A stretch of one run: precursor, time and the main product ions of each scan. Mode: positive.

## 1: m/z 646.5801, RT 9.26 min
103.0767 18
143.9615 15
200.2383 100
270.3185 26
383.2210 15

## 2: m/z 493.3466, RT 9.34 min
81.0712 17
83.0866 6
85.0774 5
89.0609 7
93.0712 5
95.0866 11
97.1021 12
109.1023 5
112.0879 5
119.0868 4
123.1182 4
171.0160 14
200.2396 6
270.2456 7
318.7965 15
334.8119 5
336.8025 39
354.8152 5
357.2133 4
363.7930 7
381.8076 23
426.8069 22
446.3715 9
447.3532 100
448.3563 33
471.8024 8
477.4075 4
489.8153 14

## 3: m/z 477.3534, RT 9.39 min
81.0709 27
83.0866 17
85.1019 21
87.0926 19
90.9778 21
93.0709 13
95.0869 52
97.1022 16
98.9849 16
109.1023 50
135.1187 24
175.1301 12
200.2373 97
201.2425 15
224.2695 13
242.2858 25
247.3069 14
431.3560 100
432.3537 18
433.3723 60
445.9509 14

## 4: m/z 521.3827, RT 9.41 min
81.0712 12
85.0774 12
85.1021 6
87.0932 12
89.0602 22
95.0867 5
102.0923 9
130.1607 13
174.1295 6
475.3742 100
476.3888 33
477.3920 8

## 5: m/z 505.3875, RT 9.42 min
83.0869 6
87.0922 19
95.0871 6
97.1025 8
200.2399 8
270.3151 98
271.3187 19
459.3791 44
460.3828 15
461.3692 23
505.3869 100

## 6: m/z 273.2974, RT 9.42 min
114.1279 100
115.1312 18
184.2059 30
185.2095 11
273.2972 7

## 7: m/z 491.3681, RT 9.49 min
81.0110 1
81.0712 1
83.0865 1
85.0662 1
85.0770 2
87.0926 2
89.0610 1
95.0871 4
97.1019 1
109.1021 2
110.0727 2
111.1175 1
112.0879 2
121.1021 1
130.1606 1
171.0160 5
184.8907 1
189.0074 2
385.2446 2
386.2485 1
387.2448 3
424.3880 1
445.3727 18
446.3767 8
447.3430 1
447.3917 2
491.3682 100

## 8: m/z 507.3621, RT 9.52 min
81.0711 23
83.0868 5
85.0771 7
87.0929 20
89.0611 20
95.0869 28
97.1024 8
109.1025 9
112.0880 17
123.1176 5
133.0872 9
137.1337 7
187.2296 4
197.1194 7
204.1500 4
223.1364 6
239.1507 7
270.3148 67
271.3232 24
369.0813 4
441.2980 38
447.3524 5
460.3880 10
461.3694 100
462.3726 55
467.2975 6
483.4342 5

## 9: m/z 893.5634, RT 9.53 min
81.0712 10
83.0869 2
89.0610 10
91.0586 2
95.0172 8
95.0868 10
103.0757 45
133.0872 3
147.0479 5
147.1032 10
156.1039 2
225.0437 3
405.8303 2
418.4693 2
477.3596 2
495.8016 2
568.6359 2
636.6182 2
711.5657 3
713.5671 21
714.5816 7
803.5636 27
804.5667 18
847.5676 2
893.5579 100

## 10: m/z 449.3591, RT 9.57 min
81.0710 3
83.0865 1
85.0772 1
85.1021 1
95.0869 3
97.1023 1
109.1022 2
111.0455 3
112.0872 12
114.1039 1
155.0700 26
173.0812 7
217.1103 5
338.3435 1
385.2472 3
389.1862 3
433.2068 28
434.2179 5
449.3595 100

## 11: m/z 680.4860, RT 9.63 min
85.0772 5
103.0768 8
327.0783 15
383.1405 35
384.1432 11
439.2031 62
440.2057 20
495.2654 100
496.2685 34
551.3277 49
552.3320 19
607.3898 45
608.3942 27
663.4525 31
664.4538 16

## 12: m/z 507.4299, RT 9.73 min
75.1011 16
81.0710 9
83.0866 4
85.1024 4
89.0609 4
95.0867 5
98.9844 100
109.1023 10

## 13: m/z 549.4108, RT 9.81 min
81.0707 1
83.0865 1
85.0773 5
87.0928 1
95.0867 1
97.1024 1
107.0865 1
109.1024 1
112.8418 1
114.1041 3
115.0878 1
115.1240 1
116.1446 3
119.0872 1
126.1041 1
130.1590 13
176.0748 1
200.2402 8
264.7554 1
441.3779 1
502.4368 1
503.4172 16
504.4104 8
505.4285 2
543.1382 1
549.4109 100

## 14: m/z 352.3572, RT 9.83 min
86.0969 7
352.3569 100

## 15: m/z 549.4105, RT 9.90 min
81.0708 2
85.0775 2
87.0929 2
89.0608 2
95.0863 2
97.1023 1
101.9998 1
109.9562 1
110.0728 1
112.0879 2
130.1606 1
200.2395 1
502.4362 1
503.4176 15
504.4215 8
505.4280 2
549.4105 100

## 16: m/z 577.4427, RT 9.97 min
85.0772 5
87.0928 7
95.0864 4
112.0883 5
113.9618 4
130.1605 19
144.1759 4
200.2398 24
270.3199 28
271.3207 7
531.4360 58
532.4387 27
552.5989 4
577.4458 100

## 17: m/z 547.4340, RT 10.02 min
81.0712 2
85.0771 4
87.0926 3
95.0871 9
97.0767 2
97.1025 3
102.0923 4
103.0763 2
109.1023 5
110.0724 3
112.0882 4
114.1041 3
123.1178 2
133.0874 2
199.1697 2
200.2374 17
201.2431 8
212.1615 2
227.2027 3
270.2928 3
270.3197 12
462.0871 2
501.4265 35
502.4327 15
503.4054 27
547.4335 100

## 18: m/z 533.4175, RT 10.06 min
81.0710 3
83.0866 3
85.0770 2
87.0921 37
89.0606 2
93.0288 2
95.0869 8
99.0934 2
101.0721 2
112.0877 2
148.1009 2
229.0043 3
233.1564 2
256.2671 2
270.3205 8
271.3217 4
290.8135 2
487.4215 16
488.4188 4
533.4163 100

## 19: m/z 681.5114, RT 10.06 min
119.0857 7
319.2602 5
385.2378 100
386.2413 25
681.5088 71

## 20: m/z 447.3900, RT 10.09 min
81.0709 5
82.9898 46
83.0867 5
85.1017 100
86.1057 6
89.0608 5
90.9779 5
95.0866 5
97.1022 6
109.1024 5
149.0250 8
200.2397 19
221.9683 4
233.0658 4
241.8440 4
306.8301 5
311.2974 7
447.3855 54

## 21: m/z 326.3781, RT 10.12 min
89.0610 1
90.9771 20
97.1024 1
102.1292 4
110.0723 1
111.0455 7
151.0866 10
155.0701 12
158.9660 2
214.2525 15
215.2593 3
217.1094 2
326.3775 100

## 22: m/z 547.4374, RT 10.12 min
81.0709 2
85.0772 3
88.8857 2
95.0866 4
101.0723 14
101.1086 9
102.0917 21
102.1290 5
109.1020 2
110.0726 2
112.0880 3
130.1599 2
183.1095 2
200.2404 19
201.2432 12
203.1997 2
255.7368 2
270.3192 10
289.6974 2
344.0284 2
501.4251 20
502.4392 10
547.4330 100

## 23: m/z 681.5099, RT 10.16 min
319.2592 5
385.2378 100
386.2409 25
681.5089 74

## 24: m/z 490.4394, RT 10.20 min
82.9898 64
85.1016 100
99.1182 12
112.0877 6
113.1337 13
171.0152 5
447.3533 9
475.4089 5

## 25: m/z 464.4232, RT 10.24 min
81.0710 4
82.9898 98
83.0866 5
85.1017 100
86.1054 5
89.0608 4
95.0867 6
97.1023 6
99.1183 11
109.1021 10
113.1335 6
127.1499 4
183.2119 5
200.2372 21
447.3554 12

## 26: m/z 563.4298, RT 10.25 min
81.0708 5
85.0774 15
87.0930 15
95.0870 11
109.1028 9
112.0880 5
130.1590 100
200.2392 5
329.2459 5
447.3532 4
517.4200 25
518.4370 11

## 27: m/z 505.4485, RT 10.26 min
83.0867 6
85.1026 4
85.1091 5
97.1020 5
107.0864 5
109.1017 5
110.0724 5
121.1029 4
200.2404 22
270.3148 100
271.3223 17
389.9827 5
447.3501 7

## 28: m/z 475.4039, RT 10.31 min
112.9999 36
200.2371 100
201.2408 18
429.4072 24
430.4163 8

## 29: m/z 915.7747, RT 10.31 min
103.0768 16
104.9725 5
287.1792 16
469.3775 100
470.3813 30

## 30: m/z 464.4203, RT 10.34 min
82.9898 100
85.1017 61
95.0867 6
99.1182 6
200.2400 8
447.3553 10

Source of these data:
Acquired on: Q Exactive
Study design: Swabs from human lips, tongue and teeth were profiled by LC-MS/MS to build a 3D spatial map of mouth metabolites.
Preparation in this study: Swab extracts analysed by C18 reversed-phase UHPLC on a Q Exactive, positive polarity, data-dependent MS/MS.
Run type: standard
Method: C18 RP-UHPLC, Q Exactive, positive mode
Data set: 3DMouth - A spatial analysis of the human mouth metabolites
